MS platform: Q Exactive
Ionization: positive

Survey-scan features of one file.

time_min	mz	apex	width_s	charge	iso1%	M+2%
4.02	458.093	8.6e4	10	-	-	-
4.02	115.050	7.7e4	25	-	-	-
4.02	801.618	7.0e4	10	-	-	-
4.02	509.130	6.7e4	30	-	-	-
4.04	87.399	1.8e5	12	-	-	-
4.04	748.575	1.0e5	24	-	-	-
4.04	388.073	9.5e4	15	-	-	-
4.04	403.044	8.5e4	25	-	-	-
4.04	250.941	8.2e4	15	-	-	-
4.07	126.074	9.9e4	13	-	-	-
4.07	180.066	9.5e4	37	-	-	-
4.07	112.039	9.2e4	19	-	-	-
4.07	147.984	8.3e4	13	-	-	-
4.09	492.100	3.4e5	53	-	-	-
4.09	497.142	1.3e5	49	-	-	-
4.09	477.044	1.1e5	28	-	-	-
4.09	725.530	9.6e4	33	-	-	-
4.09	822.635	8.7e4	27	-	-	-
4.09	248.112	8.4e4	12	-	-	-
4.09	170.117	6.9e4	9	-	-	-
4.09	736.575	6.8e4	12	-	-	-
4.12	458.119	3.0e5	45	-	-	-
4.12	384.119	1.8e5	37	-	-	-
4.12	386.074	1.5e5	52	-	-	-
4.12	643.163	1.2e5	46	-	-	-
4.12	451.123	1.0e5	24	-	-	-
4.12	430.099	8.2e4	9	-	-	-
4.12	749.620	7.6e4	7	-	-	-
4.12	767.539	6.9e4	27	-	-	-
4.14	439.108	4.7e5	58	-	-	-
4.14	461.070	4.6e5	85	1	23	-
4.14	271.063	9.1e4	13	-	-	-
4.14	767.575	8.8e4	21	-	-	-
4.14	781.554	7.7e4	13	-	-	-
4.17	137.035	2.1e5	37	-	-	-
4.17	180.080	1.9e5	12	-	-	-
4.17	618.167	1.8e5	21	-	-	-
4.17	143.034	1.3e5	58	-	-	-
4.17	290.123	1.2e5	22	-	-	-
4.17	187.041	1.2e5	46	-	-	-
4.17	176.092	9.8e4	7	-	-	-
4.17	863.628	8.0e4	13	-	-	-
4.17	158.190	6.9e4	33	-	-	-
4.19	344.044	3.2e5	40	-	-	-
4.19	167.045	2.7e5	22	-	-	-
4.19	87.399	2.2e5	13	-	-	-
4.19	718.164	1.3e5	18	-	-	-
4.19	421.077	1.3e5	24	-	-	-
4.19	586.224	1.2e5	18	-	-	-
4.19	460.074	1.1e5	75	-	-	-
4.19	453.103	1.1e5	30	-	-	-
4.19	88.039	1.0e5	43	-	-	-
4.19	705.524	9.7e4	25	-	-	-
4.19	508.117	8.9e4	16	-	-	-
4.19	731.605	8.7e4	27	-	-	-
4.22	587.221	5.5e5	44	1	21	-
4.22	203.054	4.9e5	52	-	-	-
4.22	441.139	4.8e5	52	-	-	-
4.22	184.108	4.1e5	30	-	-	-
4.22	218.085	3.4e5	25	-	-	-
4.22	427.108	2.9e5	18	-	-	-
4.22	347.077	2.7e5	67	-	-	-
4.22	367.134	2.7e5	30	-	-	-
4.22	496.339	2.4e5	62	-	-	-
4.22	509.071	2.0e5	51	-	-	-
4.22	403.065	2.0e5	56	-	-	-
4.22	569.210	1.8e5	37	-	-	-
4.22	233.046	1.6e5	37	-	-	-
4.22	145.030	1.6e5	79	-	-	-
4.22	624.030	1.6e5	31	-	-	-
4.22	504.172	1.5e5	36	-	-	-
4.22	191.066	1.3e5	28	-	-	-
4.22	674.173	1.1e5	12	-	-	-
4.22	730.573	1.1e5	71	-	-	-
4.22	530.079	1.1e5	13	-	-	-
4.22	485.129	1.1e5	12	-	-	-
4.22	280.102	1.0e5	57	-	-	-
4.22	352.133	9.7e4	10	-	-	-
4.22	198.076	9.0e4	9	-	-	-
4.22	565.166	8.9e4	12	-	-	-
4.22	317.097	8.5e4	16	-	-	-
4.22	394.098	7.8e4	36	-	-	-
4.22	90.066	7.1e4	19	-	-	-
4.24	838.558	8.9e4	18	-	-	-
4.24	212.164	8.9e4	9	-	-	-
4.27	218.139	1.3e5	22	-	-	-
4.29	425.108	4.6e5	24	-	-	-
4.29	486.126	3.9e5	27	-	-	-
4.29	412.088	1.4e5	16	-	-	-
4.29	330.118	1.3e5	21	-	-	-
4.32	261.108	4.0e5	28	-	-	-
4.32	347.108	2.3e5	27	-	-	-
4.32	586.140	1.4e5	16	-	-	-
4.32	128.034	1.1e5	18	-	-	-
4.32	781.555	1.1e5	18	-	-	-
4.32	627.534	1.0e5	22	-	-	-
4.32	137.071	1.0e5	21	-	-	-
4.32	143.154	1.0e5	51	-	-	-
4.32	854.567	1.0e5	47	-	-	-
4.32	218.102	9.3e4	60	-	-	-
